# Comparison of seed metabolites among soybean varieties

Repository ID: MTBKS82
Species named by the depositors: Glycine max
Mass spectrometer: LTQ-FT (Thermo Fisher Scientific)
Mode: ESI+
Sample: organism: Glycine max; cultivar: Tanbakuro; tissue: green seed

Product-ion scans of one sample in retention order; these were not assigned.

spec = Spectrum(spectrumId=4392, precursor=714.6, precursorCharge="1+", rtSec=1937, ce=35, mz=[516.4, 534.4, 552.0, 573.5, 574.6, 696.4, 697.5], intensity=[2, 16, 3, 9, 3, 100, 1])

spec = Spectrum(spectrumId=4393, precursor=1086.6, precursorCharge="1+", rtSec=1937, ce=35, mz=[365.3, 405.3, 406.5, 423.3, 424.5, 441.3, 501.0, 549.1, 567.0, 581.3, 582.4, 584.9, 599.2, 617.4, 723.0, 725.1, 726.2, 743.0, 743.8, 760.9, 923.0, 938.8], intensity=[9, 17, 6, 62, 16, 8, 4, 9, 33, 100, 21, 12, 21, 4, 4, 94, 20, 31, 10, 9, 22, 4])

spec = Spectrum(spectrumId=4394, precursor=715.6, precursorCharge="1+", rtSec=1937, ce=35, mz=[516.5, 517.6, 534.5, 535.5, 551.6, 552.2, 573.5, 574.5, 575.6, 696.4, 697.4], intensity=[2, 1, 13, 5, 1, 3, 8, 3, 4, 100, 33])

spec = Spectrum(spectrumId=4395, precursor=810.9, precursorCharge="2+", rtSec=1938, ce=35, mz=[308.3, 665.8, 666.6, 680.1, 681.1, 722.8, 723.8, 727.8, 736.6, 737.6, 788.2, 789.3, 792.9, 793.6, 994.5, 1065.6, 1066.5, 1164.6, 1165.7, 1166.7, 1221.6, 1222.7], intensity=[4, 8, 10, 59, 10, 12, 3, 7, 100, 19, 23, 2, 3, 8, 5, 10, 4, 19, 12, 4, 9, 7])

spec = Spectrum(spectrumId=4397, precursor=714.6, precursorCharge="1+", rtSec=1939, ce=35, mz=[516.6, 534.4, 552.1, 573.4, 574.6, 696.4, 697.4], intensity=[3, 18, 3, 8, 2, 100, 2])

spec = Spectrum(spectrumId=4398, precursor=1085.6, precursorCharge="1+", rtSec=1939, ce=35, mz=[363.3, 403.2, 405.5, 423.4, 424.5, 441.5, 566.6, 567.3, 581.4, 584.7, 599.3, 627.6, 707.5, 723.3, 725.1, 743.0, 743.9, 758.6, 759.4, 761.1, 923.3, 939.1], intensity=[4, 4, 18, 72, 7, 9, 26, 10, 100, 7, 9, 3, 3, 7, 70, 24, 4, 6, 7, 8, 11, 13])

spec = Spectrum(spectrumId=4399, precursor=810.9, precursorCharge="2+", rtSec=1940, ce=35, mz=[666.1, 667.0, 680.1, 681.0, 722.4, 723.1, 727.6, 728.4, 736.7, 737.6, 788.1, 789.0, 793.2, 794.1, 994.6, 1065.5, 1066.6, 1164.5, 1165.6, 1166.6, 1221.6, 1222.7], intensity=[20, 4, 64, 13, 10, 10, 11, 4, 100, 19, 18, 7, 5, 5, 3, 8, 4, 18, 12, 5, 10, 7])

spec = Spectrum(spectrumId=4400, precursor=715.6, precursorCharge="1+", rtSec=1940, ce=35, mz=[534.4, 535.5, 552.0, 573.5, 574.5, 575.6, 696.4, 697.4], intensity=[15, 6, 5, 7, 3, 4, 100, 35])

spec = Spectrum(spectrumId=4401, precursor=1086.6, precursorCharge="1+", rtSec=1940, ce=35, mz=[405.4, 406.3, 423.5, 424.3, 548.8, 567.1, 581.4, 582.6, 585.2, 599.3, 617.4, 723.3, 724.6, 725.3, 726.3, 742.9, 743.8, 759.2, 761.2, 923.0, 924.4, 938.6], intensity=[9, 4, 67, 8, 5, 43, 100, 13, 9, 21, 4, 5, 9, 63, 14, 17, 9, 4, 8, 12, 6, 16])

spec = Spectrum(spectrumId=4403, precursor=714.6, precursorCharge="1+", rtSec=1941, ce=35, mz=[516.6, 534.4, 552.2, 573.5, 574.4, 696.4, 697.3], intensity=[2, 18, 2, 8, 2, 100, 1])

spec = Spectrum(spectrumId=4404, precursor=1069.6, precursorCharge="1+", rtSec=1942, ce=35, mz=[365.4, 405.4, 423.4, 441.3, 517.5, 519.4, 549.0, 567.0, 581.2, 581.8, 585.1, 599.5, 725.2, 731.2, 742.7, 743.4, 760.8, 888.7, 904.8, 907.0, 922.9, 1040.7], intensity=[5, 34, 100, 14, 5, 5, 14, 58, 84, 14, 8, 15, 98, 23, 43, 22, 5, 10, 10, 10, 29, 6])

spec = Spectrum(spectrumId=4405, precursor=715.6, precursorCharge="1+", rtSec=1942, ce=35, mz=[516.6, 534.4, 535.4, 552.2, 573.5, 574.5, 575.6, 696.4, 697.4], intensity=[1, 19, 6, 4, 7, 3, 4, 100, 36])
